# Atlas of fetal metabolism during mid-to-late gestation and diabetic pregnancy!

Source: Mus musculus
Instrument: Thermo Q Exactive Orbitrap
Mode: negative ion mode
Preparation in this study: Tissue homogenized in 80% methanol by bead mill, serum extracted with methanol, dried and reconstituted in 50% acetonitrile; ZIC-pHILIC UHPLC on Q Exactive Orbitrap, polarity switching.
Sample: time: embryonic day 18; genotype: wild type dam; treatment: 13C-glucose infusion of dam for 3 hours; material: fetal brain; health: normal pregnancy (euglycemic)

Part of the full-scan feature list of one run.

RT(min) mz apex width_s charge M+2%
3.82 181.075 2.4e4 29 - -
3.82 139.049 1.9e4 35 - -
3.87 89.000 9.5e4 10 - -
3.87 339.981 8.1e4 32 - -
3.87 392.136 5.9e4 35 - -
3.87 379.170 3.6e4 19 - -
3.87 165.987 3.0e4 25 - -
3.87 74.023 2.9e4 45 - -
3.87 340.032 2.9e4 41 - -
3.87 243.024 1.7e4 13 - -
3.87 163.060 1.4e4 60 - -
3.93 216.086 1.2e5 48 1 -
3.93 193.080 8.8e4 45 - -
3.93 191.074 6.2e4 45 - -
3.93 163.038 6.1e4 35 - -
3.93 166.024 5.5e4 22 - -
3.93 165.993 5.5e4 38 - -
3.93 111.007 5.2e4 54 - -
3.93 165.959 3.8e4 19 - -
3.93 202.070 3.4e4 48 - -
3.93 166.045 3.3e4 114 - -
3.93 181.021 2.4e4 16 - -
3.93 261.148 1.4e4 92 - -
3.98 89.034 1.9e5 13 - -
3.98 350.107 1.0e5 45 - -
3.98 92.042 7.8e4 16 - -
3.98 147.043 7.6e4 26 - -
3.98 183.041 7.2e4 35 - -
3.98 279.066 5.8e4 19 - -
3.98 203.031 5.8e4 35 - -
3.98 250.074 5.6e4 32 - -
3.98 150.021 3.9e4 38 - -
3.98 192.077 3.2e4 42 - -
3.98 370.056 3.1e4 26 - -
3.98 248.052 2.2e4 16 - -
3.98 260.128 2.2e4 162 - -
3.98 414.118 2.0e4 26 - -
3.98 310.128 1.9e4 29 - -
3.98 611.177 1.8e4 32 - -
3.98 199.037 1.7e4 16 - -
